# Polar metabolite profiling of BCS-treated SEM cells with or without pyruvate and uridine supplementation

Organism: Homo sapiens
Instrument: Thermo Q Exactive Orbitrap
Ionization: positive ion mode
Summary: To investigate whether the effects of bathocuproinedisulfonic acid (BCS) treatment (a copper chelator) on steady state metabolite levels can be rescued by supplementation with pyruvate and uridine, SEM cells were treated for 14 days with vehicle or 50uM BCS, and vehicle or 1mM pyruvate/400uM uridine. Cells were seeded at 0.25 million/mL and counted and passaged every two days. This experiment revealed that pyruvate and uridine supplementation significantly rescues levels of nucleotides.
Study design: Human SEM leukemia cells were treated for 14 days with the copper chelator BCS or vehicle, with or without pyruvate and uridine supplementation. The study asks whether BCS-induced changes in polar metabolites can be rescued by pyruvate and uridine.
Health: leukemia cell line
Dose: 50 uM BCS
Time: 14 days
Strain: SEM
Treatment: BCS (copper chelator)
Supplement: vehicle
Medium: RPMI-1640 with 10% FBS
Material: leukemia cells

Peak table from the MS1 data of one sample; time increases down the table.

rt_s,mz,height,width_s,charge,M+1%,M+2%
819,246.180,2.4e5,16,1,11,-
819,137.116,8.8e4,16,-,-,-
819,988.639,5.2e4,23,-,-,-
819,988.874,4.6e4,19,-,-,-
819,988.814,3.7e4,17,-,-,-
821,154.123,2.1e5,16,-,-,-
821,90.094,8.3e4,17,-,-,-
821,988.579,6.9e4,12,-,-,-
821,84.080,6.7e4,19,-,-,-
821,154.130,5.3e4,17,-,-,-
821,347.070,3.7e4,12,-,-,-
822,304.065,3.0e5,11,-,-,-
822,360.031,2.5e5,11,-,-,-
822,366.038,2.1e5,11,1,12,-
822,665.125,1.1e5,8,-,-,-
822,136.100,9.4e4,16,-,-,-
822,276.070,8.3e4,11,-,-,-
822,286.055,8.2e4,11,-,-,-
822,476.194,5.8e4,9,-,-,-
822,388.020,5.3e4,12,-,-,-
824,367.132,1.9e5,9,-,-,-
824,385.070,5.3e4,11,-,-,-
824,194.044,5.2e4,11,-,-,-
824,258.060,4.2e4,9,-,-,-
824,382.013,3.7e4,11,-,-,-
825,706.218,3.9e4,22,-,-,-
830,714.469,5.2e4,19,-,-,-
832,779.601,1.4e5,20,-,-,-
832,857.460,5.0e4,25,-,-,-
833,714.886,8.0e4,19,-,-,-
833,952.512,5.2e4,11,-,-,-
835,714.970,5.6e4,14,-,-,-
835,779.874,5.3e4,28,-,-,-
836,714.803,9.6e4,14,-,-,-
838,714.720,1.4e5,19,-,-,-
838,714.636,1.3e5,17,-,-,-
838,779.510,8.0e4,26,-,-,-
838,125.038,4.2e4,305,-,-,-
839,175.109,1.5e5,22,-,-,-
839,175.107,6.3e4,23,-,-,-
839,779.327,6.2e4,25,-,-,-
841,70.065,1.5e5,8,-,-,-
841,857.259,4.4e4,22,-,-,-
842,714.553,1.2e5,32,-,-,-
842,857.360,7.4e4,5,-,-,-
844,72.081,2.2e5,274,-,-,-
844,179.090,5.5e4,25,-,-,-
844,366.064,3.8e4,15,-,-,-
846,158.092,3.5e5,20,-,-,-
846,218.186,3.4e5,51,-,-,-
846,185.118,1.4e5,14,-,-,-
846,779.692,9.4e4,29,-,-,-
846,779.784,7.4e4,26,-,-,-
846,175.131,4.7e4,19,-,-,-
846,386.204,3.9e4,15,-,-,-
846,185.194,3.8e4,19,-,-,-
847,176.116,5.4e5,22,1,7,-
847,130.097,2.2e5,23,-,-,-
847,219.082,2.0e5,15,-,-,-
847,70.065,1.9e5,8,-,-,-
847,116.070,1.4e5,26,-,-,-
847,138.105,9.5e4,11,-,-,-
847,238.114,6.7e4,22,-,-,-
847,185.134,6.7e4,22,-,-,-
847,213.074,6.3e4,14,-,-,-
847,187.131,5.9e4,23,-,-,-
847,857.560,5.7e4,25,-,-,-
847,371.210,4.7e4,15,-,-,-
849,197.100,5.1e5,17,1,6,-
849,184.129,2.2e5,20,-,-,-
849,207.109,2.0e5,19,-,-,-
849,202.180,9.4e4,475,-,-,-
849,253.096,6.3e4,25,-,-,-
849,82.013,5.3e4,294,-,-,-
849,993.298,4.7e4,70,-,-,-
849,580.952,4.3e4,15,-,-,-
849,254.092,4.1e4,17,-,-,-
850,175.129,1.3e5,9,-,-,-
850,779.418,9.8e4,12,-,-,-
850,167.103,9.4e4,22,-,-,-
850,75.075,8.3e4,19,-,-,-
850,229.090,7.5e4,17,-,-,-
850,558.983,5.7e4,12,-,-,-
850,185.138,5.4e4,15,-,-,-
850,219.189,4.0e4,51,-,-,-
850,391.050,3.9e4,19,-,-,-
852,111.091,3.1e5,646,-,-,-
852,175.126,2.2e5,23,-,-,-
852,185.135,1.0e5,20,-,-,-
852,175.058,6.8e4,20,-,-,-
852,157.108,5.4e4,20,-,-,-
852,449.335,4.2e4,20,-,-,-
852,122.084,4.2e4,22,-,-,-
853,185.123,2.4e5,19,-,-,-
853,185.120,9.2e4,19,-,-,-
855,210.196,4.3e4,255,-,-,-
855,124.041,3.9e4,310,-,-,-
864,428.033,4.3e4,17,-,-,-
867,723.969,3.7e4,14,-,-,-
872,857.460,4.4e4,20,-,-,-
874,539.992,4.7e4,44,-,-,-
875,189.134,1.2e5,17,-,-,-
878,521.062,7.6e4,14,-,-,-
878,828.583,3.8e4,22,-,-,-
883,710.357,6.3e4,106,-,-,-
891,993.698,4.1e4,16,-,-,-
902,87.104,4.4e4,126,-,-,-
905,172.133,1.5e5,501,-,-,-
905,182.165,5.2e4,433,-,-,-
908,257.932,1.3e5,17,-,-,-
911,262.887,5.5e4,17,-,-,-
912,168.138,4.2e4,441,-,-,-
912,171.101,4.1e4,164,-,-,-
914,431.381,3.8e4,98,-,-,-
919,456.936,9.9e4,19,-,-,-
920,134.056,5.2e4,40,-,-,-
920,710.500,5.0e4,36,-,-,-
920,139.111,4.6e4,450,-,-,-
922,436.339,4.9e4,104,-,-,-
931,155.106,7.3e4,477,-,-,-
933,116.045,8.2e4,45,-,-,-
937,164.066,1.9e5,382,-,-,-
944,296.044,5.2e4,95,-,-,-
948,798.991,4.1e4,23,-,-,-
950,828.585,4.6e4,14,-,-,-
958,89.107,1.8e5,268,-,-,-
979,257.967,3.7e4,139,-,-,-
987,233.967,5.1e4,125,-,-,-
995,158.165,2.5e5,84,1,9,-
997,221.016,3.9e4,153,-,-,-
1000,180.044,5.5e4,303,-,-,-
1001,274.993,5.5e4,156,-,-,-
1001,367.091,4.6e4,94,-,-,-
1003,177.054,4.7e4,378,-,-,-
1004,378.898,4.1e4,116,-,-,-
1009,311.944,5.2e4,158,-,-,-
1011,169.122,4.3e4,447,-,-,-
1011,141.051,3.9e4,307,-,-,-
1015,375.935,7.2e4,137,-,-,-
1017,164.103,4.9e4,44,-,-,-
1020,351.935,9.3e4,127,-,-,-
1020,452.879,6.0e4,120,-,-,-
1026,197.016,7.2e4,134,-,-,-
1028,274.943,4.0e4,116,-,-,-
1031,273.959,4.5e4,94,-,-,-
1037,143.039,1.5e5,122,-,-,-
1037,161.050,7.0e4,100,-,-,-
1042,165.087,4.4e5,33,1,6,-
1042,438.839,4.7e4,59,-,-,-
1044,374.901,1.5e5,77,-,-,-
1047,297.958,6.3e4,94,-,-,-
1048,198.000,5.8e4,119,-,-,-
1051,422.863,3.9e4,48,-,-,-
1051,119.039,3.7e4,92,-,-,-
1053,296.924,9.9e4,45,-,-,-
1054,186.944,1.1e5,51,-,-,-
1054,164.930,3.9e4,64,-,-,-
1056,218.948,6.1e4,22,-,-,-
1056,356.854,4.9e4,14,-,-,-
1056,570.806,3.7e4,9,-,-,-
1061,151.111,4.9e4,450,-,-,-
1062,199.169,1.1e5,440,-,-,-
1062,203.222,5.2e4,14,-,-,-
1064,121.086,4.9e4,418,-,-,-
1064,223.063,4.3e4,20,-,-,-
1064,253.179,4.2e4,232,-,-,-
1065,331.000,1.7e5,343,-,-,-
1065,484.893,8.7e4,8,-,-,-
1065,138.091,7.7e4,6,-,-,-
1065,107.070,7.5e4,18,-,-,-
1065,250.891,6.9e4,6,-,-,-
1065,378.903,5.4e4,8,-,-,-
1067,331.207,1.0e5,9,-,-,-
1068,128.937,2.6e5,26,-,-,-
1068,226.936,1.0e5,12,-,-,-
1068,249.184,8.2e4,9,-,-,-
1068,358.879,6.4e4,10,-,-,-
1070,84.963,2.9e5,9,-,-,-
1070,128.912,2.8e5,19,-,-,-
1070,332.867,2.3e5,26,-,-,-
1070,226.904,1.7e5,29,-,-,-
1070,294.872,1.7e5,15,-,-,-
1070,171.099,1.6e5,32,-,-,-
1070,84.969,9.2e4,16,-,-,-
1071,292.875,4.5e5,25,-,-,-
1071,169.979,1.8e5,26,-,-,-
1071,75.199,1.7e5,18,-,-,-
1071,210.942,1.2e5,18,-,-,-
1071,292.907,1.2e5,38,-,-,-
1071,70.315,1.1e5,9,-,-,-
1073,770.304,3.4e5,13,-,-,-
1073,320.902,3.2e5,28,-,-,-
1073,398.838,2.6e5,22,-,-,-
1073,812.296,2.4e5,25,-,-,-
1073,70.753,2.4e5,6,-,-,-
1073,413.858,2.4e5,20,-,-,-
1073,527.885,2.2e5,23,-,-,-
1073,918.261,1.9e5,28,-,-,-
1073,730.288,1.8e5,15,-,-,-
1073,695.843,1.7e5,13,-,-,-
1073,425.285,1.7e5,31,-,-,-
1073,442.898,1.6e5,23,-,-,-
1073,274.885,1.3e5,10,-,-,-
1073,72.757,1.2e5,22,-,-,-
1073,606.793,1.2e5,9,-,-,-
1074,793.757,4.9e5,22,-,-,-
1074,316.919,4.5e5,20,-,-,-
1074,981.732,4.4e5,18,-,-,-
1074,778.820,3.8e5,20,-,-,-
1074,907.771,3.3e5,25,-,-,-
1074,426.865,3.0e5,26,-,-,-
1074,865.275,3.0e5,15,-,-,-
1074,823.789,2.8e5,20,-,-,-
1074,792.787,2.7e5,15,-,-,-
1074,635.316,2.4e5,25,-,-,-
1074,750.292,2.2e5,28,-,-,-
1074,266.943,2.2e5,20,-,-,-
1074,741.279,2.1e5,15,-,-,-
1074,302.903,2.1e5,23,-,-,-
1074,408.867,2.0e5,19,-,-,-
1074,77.642,2.0e5,15,-,-,-
1074,666.818,1.8e5,19,-,-,-
1074,888.697,1.8e5,12,-,-,-
1074,142.966,1.6e5,28,-,-,-
1074,438.831,1.6e5,9,-,-,-
1074,969.769,1.5e5,20,-,-,-
1074,478.870,1.5e5,15,-,-,-
1074,82.089,1.4e5,23,-,-,-
1074,86.974,1.3e5,10,-,-,-
1074,115.123,1.3e5,520,-,-,-
1074,128.926,1.1e5,22,-,-,-
1074,340.714,7.8e4,10,-,-,-
1075,976.659,5.4e5,19,-,-,-
1075,689.767,3.3e5,20,-,-,-
1075,234.901,2.8e5,28,-,-,-
1075,234.076,2.7e5,37,-,-,-
1075,626.285,2.6e5,16,-,-,-
1075,712.251,2.5e5,12,-,-,-
1075,679.263,2.4e5,10,2,51,-
1075,234.933,2.4e5,31,-,-,-
1075,594.830,2.4e5,18,-,-,-
1075,817.713,2.3e5,25,-,-,-
1075,708.305,2.2e5,22,-,-,-
1075,794.259,2.2e5,15,-,-,-
1075,464.854,2.0e5,26,-,-,-
1075,102.974,2.0e5,15,-,-,-
1075,128.970,1.9e5,13,-,-,-
1075,655.326,1.9e5,20,-,-,-
1075,624.324,1.9e5,19,-,-,-
1075,844.715,1.6e5,23,-,-,-
1075,89.416,1.2e5,10,-,-,-
1075,77.639,1.1e5,20,-,-,-
1077,824.759,4.7e5,20,-,-,-
1077,919.732,4.5e5,13,-,-,-
1077,941.710,4.3e5,6,-,-,-
1077,477.844,4.0e5,19,-,-,-
1077,846.737,3.5e5,18,-,-,-
1077,739.307,2.8e5,19,-,-,-
1077,173.078,2.6e5,22,-,-,-
1077,899.723,2.6e5,19,-,-,-
1077,921.705,2.4e5,18,-,-,-
1077,686.323,2.3e5,18,-,-,-
1077,213.145,2.3e5,22,-,-,-
1077,761.284,2.3e5,23,2,148,-
1077,613.333,2.3e5,15,-,-,-
1077,248.930,2.2e5,22,-,-,-
1077,866.715,2.2e5,21,-,-,-
1077,356.911,2.2e5,23,-,-,-
1077,250.948,2.2e5,26,-,-,-
1077,806.722,2.2e5,18,-,-,-
1077,930.723,2.1e5,29,-,-,-
1077,441.295,2.1e5,22,-,-,-
1077,668.289,2.1e5,13,2,53,-
1077,728.316,2.1e5,25,-,-,-
1077,593.328,2.0e5,23,-,-,-
1077,504.803,2.0e5,18,-,-,-
1077,868.720,1.9e5,13,-,-,-
1077,856.258,1.8e5,23,-,-,-
1077,212.032,1.8e5,15,-,-,-
1077,208.943,1.7e5,19,-,-,-
1077,803.277,1.7e5,28,-,-,-
1077,956.680,1.6e5,7,-,-,-
1077,80.085,1.6e5,7,-,-,-
1077,590.852,1.6e5,23,-,-,-
1077,898.249,1.5e5,13,-,-,-
1077,84.970,1.4e5,18,-,-,-
1077,73.195,1.3e5,16,-,-,-
1077,551.339,1.0e5,9,-,-,-
1078,908.740,5.8e5,16,-,-,-
1078,970.738,5.5e5,18,-,-,-
1078,674.829,4.9e5,18,-,-,-
1078,815.740,4.8e5,16,-,-,-
1078,842.791,4.4e5,12,-,-,-
1078,972.712,4.2e5,19,-,-,-
1078,784.730,3.8e5,20,-,-,-
1078,762.755,3.6e5,22,-,-,-
1078,937.770,3.6e5,22,-,-,-
1078,837.715,3.4e5,18,-,-,-
1078,979.759,3.3e5,19,-,-,-
1078,438.877,3.3e5,19,-,-,-
1078,907.270,3.2e5,16,-,-,-
1078,497.854,2.9e5,10,-,-,-
1078,677.304,2.9e5,16,-,-,-
1078,70.753,2.7e5,13,-,-,-
1078,447.345,2.5e5,10,-,-,-
1078,781.295,2.2e5,23,2,63,-
1078,792.286,2.2e5,26,-,-,-
1078,890.703,2.1e5,12,-,-,-
1078,887.259,2.1e5,22,-,-,-
1078,896.277,2.0e5,10,-,-,-
1078,991.252,1.9e5,15,2,113,-
1078,239.088,1.9e5,22,-,-,-
1078,983.703,1.9e5,19,-,-,-
1078,719.296,1.9e5,19,2,103,-
1078,72.757,1.8e5,23,-,-,-
1078,604.320,1.8e5,16,-,-,-
1078,784.771,1.8e5,23,-,-,-
1078,402.894,1.7e5,23,-,-,-
1078,542.321,1.5e5,16,-,-,-
1078,929.254,1.4e5,13,-,-,-
1078,215.125,1.4e5,22,-,-,-
1078,91.420,1.3e5,13,-,-,-
1078,646.307,1.2e5,23,-,-,-
1078,91.859,9.3e4,23,-,-,-
1078,93.862,8.7e4,10,-,-,-
1080,751.764,5.6e5,20,-,-,-
1080,758.810,5.1e5,19,-,-,-
1080,526.829,5.1e5,23,-,-,-
1080,84.963,4.8e5,15,-,-,-
1080,572.801,4.7e5,22,-,-,-
1080,435.852,4.0e5,20,-,-,-
1080,994.695,3.5e5,16,-,-,-
1080,961.721,3.4e5,12,-,-,-
1080,422.883,2.8e5,25,-,-,-
1080,795.729,2.8e5,19,-,-,-
1080,814.269,2.5e5,15,2,53,-
1080,960.248,2.0e5,20,-,-,-
1080,553.312,1.9e5,19,-,-,-
1080,75.200,1.9e5,18,-,-,-
1080,317.914,1.8e5,19,-,-,-
1080,940.245,1.4e5,25,2,147,-
1080,86.974,1.3e5,9,-,-,-
1080,85.219,1.1e5,22,-,-,-
1080,100.752,1.1e5,23,-,-,-
1081,877.738,4.7e5,20,-,-,-
1081,157.083,4.6e5,26,-,-,-
1081,888.733,4.6e5,19,1,41,-
1081,773.747,3.1e5,23,-,-,-
1081,73.196,2.8e5,22,-,-,-
1081,823.288,2.8e5,22,-,-,-
1081,274.889,2.7e5,23,-,-,-
1081,971.240,2.4e5,10,-,-,-
1081,845.265,2.4e5,15,-,-,-
1081,876.267,2.1e5,20,2,81,-
1081,234.938,2.1e5,16,-,-,-
1081,834.781,2.1e5,20,-,-,-
1081,688.295,2.0e5,20,-,-,-
1081,77.642,2.0e5,12,-,-,-
1081,743.753,2.0e5,20,-,-,-
1081,372.906,2.0e5,23,-,-,-
1081,466.853,1.8e5,23,-,-,-
1081,234.819,1.6e5,19,-,-,-
1081,331.207,1.5e5,18,-,-,-
1081,274.789,1.5e5,28,-,-,-
1081,80.084,1.3e5,9,-,-,-
1081,275.028,1.3e5,19,-,-,-
1081,418.869,1.2e5,18,-,-,-
1083,539.846,4.9e5,18,-,-,-
1083,593.829,4.3e5,20,-,-,-
1083,835.751,4.1e5,12,-,-,-
1083,398.882,4.0e5,23,-,-,-
1083,404.884,3.7e5,25,-,-,-
1083,700.759,3.3e5,16,-,-,-
1083,666.317,2.3e5,22,-,-,-
1083,992.721,2.0e5,18,-,-,-
1083,582.337,1.9e5,23,-,-,-
1083,462.876,1.9e5,23,-,-,-
1083,712.751,1.7e5,15,-,-,-
1083,678.806,1.6e5,29,-,-,-
1083,316.904,1.4e5,28,-,-,-
1083,710.278,1.4e5,7,-,-,-
1083,965.665,1.3e5,10,-,-,-
1083,70.315,1.0e5,9,-,-,-
1084,637.791,5.1e5,20,1,41,-
1084,358.916,5.0e5,28,-,-,-
1084,413.264,3.6e5,26,-,-,-
1084,783.769,3.2e5,22,-,-,-
1084,332.914,2.9e5,23,-,-,-
1084,739.808,2.7e5,19,-,-,-
1084,70.753,2.4e5,7,-,-,-
1084,949.257,2.2e5,22,-,-,-
1084,559.851,2.2e5,22,-,-,-
1084,647.778,2.1e5,19,-,-,-
1084,234.822,2.0e5,28,-,-,-
1084,753.736,1.9e5,16,-,-,-
1084,606.291,1.8e5,23,-,-,-
1084,315.904,1.8e5,22,-,-,-
1084,822.735,1.7e5,28,-,-,-
1084,381.901,1.3e5,29,-,-,-
1084,79.646,1.1e5,13,-,-,-
